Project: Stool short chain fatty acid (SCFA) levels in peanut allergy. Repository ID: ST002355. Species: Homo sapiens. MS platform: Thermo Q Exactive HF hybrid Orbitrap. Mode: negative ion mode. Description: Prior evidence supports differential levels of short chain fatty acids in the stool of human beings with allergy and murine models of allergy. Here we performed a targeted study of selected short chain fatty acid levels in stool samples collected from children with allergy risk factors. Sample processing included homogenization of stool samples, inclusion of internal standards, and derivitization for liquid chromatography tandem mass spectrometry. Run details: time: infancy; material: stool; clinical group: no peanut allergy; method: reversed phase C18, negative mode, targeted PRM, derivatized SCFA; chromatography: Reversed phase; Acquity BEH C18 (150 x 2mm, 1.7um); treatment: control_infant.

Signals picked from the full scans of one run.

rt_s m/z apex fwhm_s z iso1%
414 277.097 1.4e4 4 - -
414 301.121 1.4e4 4 - -
414 222.983 1.3e4 5 - -
414 295.029 1.3e4 2 - -
414 415.986 1.3e4 4 - -
414 373.119 9.6e3 3 - -
414 352.132 9.1e3 4 - -
414 197.109 2.2e4 5 - -
414 409.101 1.1e4 3 - -
414 306.997 1.1e4 4 - -
414 341.964 8.6e3 3 - -
414 184.895 8.0e3 26 - -
414 234.912 1.8e4 6 - -
414 165.019 1.6e4 13 - -
414 180.813 1.5e4 3 - -
414 355.004 1.3e4 5 - -
414 171.066 1.0e4 13 - -
414 195.003 1.0e4 2 - -
415 218.988 1.7e4 30 - -
415 307.891 1.5e4 4 - -
415 302.899 1.2e4 5 - -
415 278.104 1.2e4 5 - -
415 375.878 1.1e4 2 - -
415 228.909 1.1e4 4 - -
415 291.884 1.0e4 4 - -
415 265.031 9.4e3 4 - -
415 285.001 2.1e4 43 - -
415 317.007 1.8e4 104 - -
415 155.873 1.5e4 6 - -
415 210.077 2.5e4 3 - -
415 211.092 2.0e4 3 - -
415 271.021 1.9e4 7 - -
415 290.991 9.9e3 2 - -
415 422.185 9.3e3 2 - -
415 332.923 9.1e3 3 - -
415 488.829 8.8e3 62 - -
415 226.928 8.5e3 7 - -
416 333.002 1.1e4 2 - -
416 262.852 9.9e3 58 - -
416 424.819 9.9e3 8 - -
416 259.856 8.2e3 42 - -
416 477.097 1.3e4 1 - -
416 314.851 1.1e4 14 - -
416 260.005 1.0e4 21 - -
416 276.060 9.7e3 2 - -
416 326.009 7.4e3 2 - -
416 177.040 5.9e3 2 - -
416 178.993 2.0e4 87 - -
416 304.918 1.2e4 13 - -
416 272.899 1.1e4 12 - -
416 250.995 2.3e4 51 - -
416 187.873 1.5e4 47 - -
416 234.934 1.5e4 12 - -
416 154.918 1.1e4 17 - -
416 305.972 9.7e3 2 - -
416 433.872 9.3e3 19 - -
416 225.916 8.0e3 65 - -
416 185.006 7.9e3 16 - -
416 307.856 6.9e3 8 - -
417 352.996 1.4e4 3 - -
417 322.887 1.2e4 10 - -
417 234.158 1.0e4 12 - -
417 333.899 9.8e3 64 - -
417 242.080 8.4e3 4 - -
417 155.012 7.5e3 22 - -
417 256.847 7.2e3 64 - -
417 186.914 6.8e3 2 - -
417 208.837 6.6e3 9 - -
417 273.924 5.9e3 3 - -
417 218.321 5.5e3 1 - -
417 296.617 2.3e4 7 2 37
417 245.053 2.1e4 4 - -
417 375.878 1.4e4 5 - -
417 186.888 1.1e4 13 - -
417 189.870 9.9e3 38 - -
417 307.875 9.3e3 21 - -
417 308.959 8.3e3 2 - -
417 171.931 8.3e3 3 - -
417 212.911 7.8e3 63 - -
417 185.081 6.7e3 11 - -
417 217.013 6.1e3 23 - -
417 216.013 8.7e3 2 - -
417 332.938 8.4e3 1 - -
417 321.904 7.2e3 12 - -
417 254.917 6.7e3 37 - -
417 250.145 1.1e4 60 - -
417 295.041 7.0e3 4 - -
417 287.089 6.8e3 4 - -
417 231.124 6.5e3 3 - -
418 155.865 8.9e3 14 - -
418 180.813 7.7e3 3 - -
418 191.019 6.9e3 31 - -
418 154.898 6.3e3 2 - -
418 161.002 6.2e3 6 - -
418 326.904 6.0e3 8 - -
418 202.997 5.9e3 3 - -
418 263.890 8.4e3 17 - -
418 170.986 6.9e3 6 - -
418 285.017 6.3e3 7 - -
418 218.854 5.4e3 7 - -
418 174.915 8.7e3 5 - -
418 384.995 6.6e3 8 - -
418 240.911 6.2e3 4 - -
418 309.880 5.9e3 16 - -
418 185.027 5.8e3 3 - -
419 290.042 8.5e3 2 - -
419 478.088 7.0e3 3 - -
419 177.040 6.7e3 7 - -
419 226.898 6.3e3 30 - -
419 261.893 1.3e4 17 - -
419 207.878 8.2e3 8 - -
419 325.902 9.4e3 64 - -
419 186.982 7.6e3 11 - -
419 318.875 5.6e3 6 - -
419 242.014 6.0e3 1 - -
419 195.924 5.9e3 6 - -
419 158.082 5.4e3 9 - -
420 200.998 1.1e4 10 - -
420 333.939 7.3e3 16 - -
420 150.998 5.5e3 5 - -
420 213.056 1.7e4 4 - -
420 168.836 1.2e4 66 - -
420 183.006 6.5e3 5 - -
421 291.865 6.3e3 33 - -
421 201.802 5.2e3 3 - -
421 219.845 8.4e3 62 - -
421 213.873 8.1e3 16 - -
421 164.897 6.8e3 26 - -
421 211.831 7.3e3 56 - -
421 168.991 6.2e3 12 - -
421 267.887 5.2e3 5 - -
421 287.612 1.5e4 12 - -
421 411.855 5.7e3 6 - -
421 317.831 5.5e3 8 - -
421 442.149 5.4e3 2 - -
421 177.844 5.3e3 5 - -
422 190.993 6.1e3 4 - -
422 401.201 5.5e3 1 - -
422 257.919 5.2e3 3 - -
422 335.100 6.5e3 2 - -
422 174.914 6.2e3 3 - -
422 170.986 5.8e3 6 - -
422 227.998 6.0e3 3 - -
422 269.845 5.6e3 2 - -
422 287.089 5.6e3 2 - -
423 209.919 6.4e3 38 - -
423 323.014 6.1e3 4 - -
423 341.090 2.4e4 3 - -
423 153.016 7.1e3 21 - -
423 429.860 5.3e3 6 - -
423 184.897 5.2e3 7 - -
423 235.860 1.1e4 4 - -
424 235.991 2.5e4 13 - -
424 352.071 1.0e4 3 - -
424 295.882 7.0e3 8 - -
424 171.931 5.7e3 21 - -
425 152.978 5.8e3 7 - -
425 223.028 1.6e4 3 - -
425 438.047 1.2e4 3 - -
425 174.997 1.1e4 18 - -
425 288.044 9.0e3 2 - -
425 180.813 6.2e3 5 - -
426 266.042 1.5e4 3 - -
426 178.025 1.5e4 3 - -
426 326.063 1.3e4 3 - -
426 233.947 1.1e4 33 - -
426 265.011 1.0e4 5 - -
426 219.923 7.2e3 2 - -
426 229.010 5.8e3 2 - -
426 354.059 2.3e4 3 - -
426 398.038 2.1e4 3 - -
426 220.036 2.0e4 3 - -
426 208.036 1.8e4 2 - -
426 476.054 1.6e4 3 - -
426 470.037 9.3e3 3 - -
426 254.892 6.9e3 10 - -
426 442.005 6.8e3 2 - -
426 183.007 5.8e3 6 - -
426 277.015 5.2e3 2 - -
426 438.968 2.4e4 3 - -
426 341.076 2.3e4 3 - -
426 201.932 1.3e4 129 - -
426 238.047 8.5e3 2 - -
426 400.035 6.7e3 2 - -
426 221.024 6.6e3 32 - -
426 311.852 6.3e3 22 - -
426 438.056 6.1e3 2 - -
426 196.885 7.4e3 40 - -
426 370.887 5.9e3 29 - -
426 305.007 5.7e3 2 - -
427 309.050 1.1e4 2 - -
427 263.035 6.9e3 4 - -
427 369.020 6.1e3 7 - -
427 229.937 6.0e3 23 - -
427 207.878 8.5e3 13 - -
427 362.148 1.9e4 4 - -
427 177.844 5.9e3 10 - -
427 287.089 5.5e3 4 - -
427 170.986 6.5e3 7 - -
427 190.993 6.1e3 4 - -
427 326.904 5.4e3 4 - -
428 229.901 5.9e3 3 - -
429 219.862 1.3e4 58 - -
429 182.977 6.1e3 35 - -
429 168.980 5.9e3 12 - -
429 175.968 5.5e3 3 - -
429 321.904 5.8e3 21 - -
429 257.026 1.7e4 65 - -
429 210.983 5.3e3 10 - -
430 395.035 5.2e3 4 - -
430 154.898 5.3e3 5 - -
430 202.997 6.5e3 5 - -
431 195.004 6.2e3 5 - -
431 396.180 9.8e3 7 - -
431 377.844 7.1e3 8 - -
431 353.857 5.5e3 3 - -
431 201.018 5.3e3 1 - -
431 180.041 8.2e3 3 - -
431 387.095 8.1e3 2 - -
431 377.066 7.2e3 3 - -
431 409.077 7.0e3 2 - -
432 190.947 6.2e3 9 - -
432 230.900 5.5e3 6 - -
432 215.013 6.0e3 7 - -
432 287.089 5.9e3 3 - -
432 279.010 6.0e3 15 - -
432 154.990 5.4e3 3 - -
432 387.011 5.9e3 13 - -
432 361.014 5.5e3 3 - -
432 218.854 5.4e3 9 - -
433 297.001 6.0e3 3 - -
433 238.077 6.8e3 7 - -
433 155.931 6.8e3 30 - -
433 229.901 5.6e3 4 - -
433 271.005 5.8e3 5 - -
434 190.993 7.8e3 7 - -
434 227.998 5.5e3 2 - -
434 267.887 5.3e3 2 - -
434 222.899 5.8e3 16 - -
434 194.855 5.3e3 3 - -
434 208.837 5.2e3 2 - -
434 187.894 5.2e3 4 - -
434 170.987 1.1e4 5 - -
434 216.937 8.9e3 66 - -
434 313.012 5.8e3 9 - -
434 307.856 5.8e3 11 - -
434 410.813 5.2e3 8 - -
434 308.053 1.7e4 3 - -
435 295.882 6.0e3 25 - -
435 372.903 5.9e3 20 - -
435 159.066 5.8e3 3 - -
436 151.039 1.2e4 5 - -
436 222.899 7.6e3 24 - -
436 214.145 7.0e3 9 - -
436 292.909 5.5e3 4 - -
436 170.833 1.7e4 66 - -
437 287.913 7.3e3 38 - -
437 376.163 6.5e3 2 - -
437 170.987 1.2e4 3 - -
437 408.051 1.1e4 3 - -
437 190.993 8.1e3 4 - -
437 160.982 5.7e3 10 - -
437 355.004 5.3e3 2 - -
437 182.065 2.5e4 3 - -
437 259.816 1.4e4 65 - -
437 206.840 5.3e3 12 - -
437 186.982 5.8e3 11 - -
437 322.998 5.5e3 13 - -
437 168.923 5.3e3 3 - -
438 235.991 2.3e4 17 - -
438 202.918 5.9e3 8 - -
438 311.017 5.5e3 6 - -
438 234.052 1.4e4 4 - -
438 179.046 1.9e4 3 - -
438 218.989 1.5e4 59 - -
438 195.924 6.3e3 6 - -
439 248.031 1.6e4 3 - -
439 321.912 6.1e3 17 - -
439 243.009 7.3e3 58 - -
439 391.971 1.1e4 3 - -
439 238.077 5.5e3 2 - -
439 369.020 5.5e3 13 - -
439 185.023 5.5e3 6 - -
440 393.967 7.2e3 2 - -
440 175.968 5.6e3 14 - -
440 260.045 1.1e4 3 - -
440 306.050 1.1e4 3 - -
440 325.095 6.1e3 2 - -
440 170.987 1.2e4 4 - -
440 177.865 5.9e3 6 - -
440 336.051 5.3e3 2 - -
441 229.998 5.7e3 7 - -
441 177.040 5.5e3 3 - -
441 190.993 7.9e3 2 - -
441 221.842 6.9e3 33 - -
441 256.986 5.8e3 8 - -
441 431.017 5.6e3 5 - -
442 333.939 7.3e3 39 - -
442 352.988 5.3e3 4 - -
442 215.013 5.2e3 11 - -
443 190.993 8.0e3 2 - -
443 318.875 6.0e3 29 - -
443 297.001 5.7e3 15 - -
443 185.081 5.3e3 10 - -
443 235.862 2.3e4 11 - -
443 296.145 6.8e3 3 - -
443 285.037 5.5e3 14 - -
443 170.987 1.1e4 3 - -
443 233.024 5.8e3 20 - -
443 159.066 5.6e3 2 - -
443 185.027 5.3e3 6 - -
443 193.926 9.1e3 67 - -
443 242.080 5.5e3 7 - -
444 201.018 5.5e3 9 - -
444 154.991 5.4e3 9 - -
445 222.984 5.9e3 10 - -
445 355.004 6.5e3 7 - -
445 332.923 5.5e3 4 - -
445 174.998 1.1e4 22 - -
445 369.000 5.6e3 11 - -
446 453.287 1.8e4 2 - -
446 199.097 6.2e3 21 - -
446 217.013 5.5e3 7 - -
446 190.993 1.2e4 3 - -
446 335.034 6.1e3 10 - -
446 340.023 9.2e3 2 - -
446 168.980 7.0e3 14 - -
446 195.004 5.9e3 7 - -
447 173.829 2.4e4 63 - -
447 194.905 7.8e3 38 - -
447 376.163 6.7e3 2 - -
447 183.007 5.3e3 19 - -
448 210.052 1.3e4 3 - -
448 153.016 6.3e3 23 - -
448 178.025 6.2e3 1 - -
448 158.082 5.9e3 11 - -
448 177.040 5.5e3 5 - -
448 166.014 2.4e4 4 - -
448 170.987 1.5e4 5 - -
448 445.191 9.4e3 2 - -
448 234.984 5.6e3 5 - -
448 233.024 5.2e3 1 - -
448 242.014 5.9e3 4 - -
448 322.196 5.7e3 7 - -
449 230.989 9.0e3 33 - -
449 216.993 5.3e3 7 - -
449 429.860 7.0e3 42 - -
449 359.018 5.4e3 4 - -
449 190.947 5.3e3 4 - -
449 184.895 7.1e3 34 - -
450 352.988 6.3e3 4 - -
450 317.831 6.1e3 26 - -
450 322.998 5.8e3 4 - -
450 228.909 6.8e3 36 - -
450 251.822 7.0e3 62 - -
451 185.081 6.1e3 6 - -
451 217.013 5.3e3 7 - -
451 212.998 8.1e3 61 - -
451 332.089 1.1e4 3 - -
451 233.005 9.0e3 36 - -
451 207.051 6.6e3 10 - -
451 225.015 6.4e3 12 - -
451 172.929 6.0e3 14 - -
451 477.012 5.5e3 2 - -
451 324.057 9.1e3 3 - -
452 354.071 1.9e4 3 - -
452 349.080 1.8e4 3 - -
452 190.993 1.1e4 5 - -
452 181.011 6.6e3 26 - -
452 155.012 6.4e3 29 - -
452 271.005 5.9e3 3 - -
452 320.904 5.8e3 35 - -
452 222.984 5.6e3 4 - -
452 333.002 5.6e3 3 - -
452 202.918 5.3e3 3 - -
453 195.005 5.4e3 7 - -
453 233.005 7.5e3 4 - -
453 314.874 7.0e3 62 - -
454 201.054 6.6e3 5 - -
454 174.998 6.1e3 5 - -
454 361.014 5.9e3 8 - -
454 154.898 5.2e3 4 - -
454 215.013 7.0e3 4 - -
454 208.036 1.3e4 3 - -
454 355.004 5.2e3 5 - -
454 396.132 1.2e4 3 - -
454 327.860 6.4e3 4 - -
454 309.880 6.0e3 6 - -
455 172.830 1.1e4 64 - -
455 189.870 7.0e3 20 - -
455 291.865 6.2e3 5 - -
455 295.882 5.4e3 1 - -
455 411.185 1.1e4 3 - -
455 369.020 6.2e3 13 - -
455 292.909 6.0e3 20 - -
455 285.037 7.4e3 5 - -
455 230.900 6.0e3 8 - -
456 419.096 1.2e4 3 - -
456 202.997 5.6e3 33 - -
456 175.968 5.3e3 3 - -
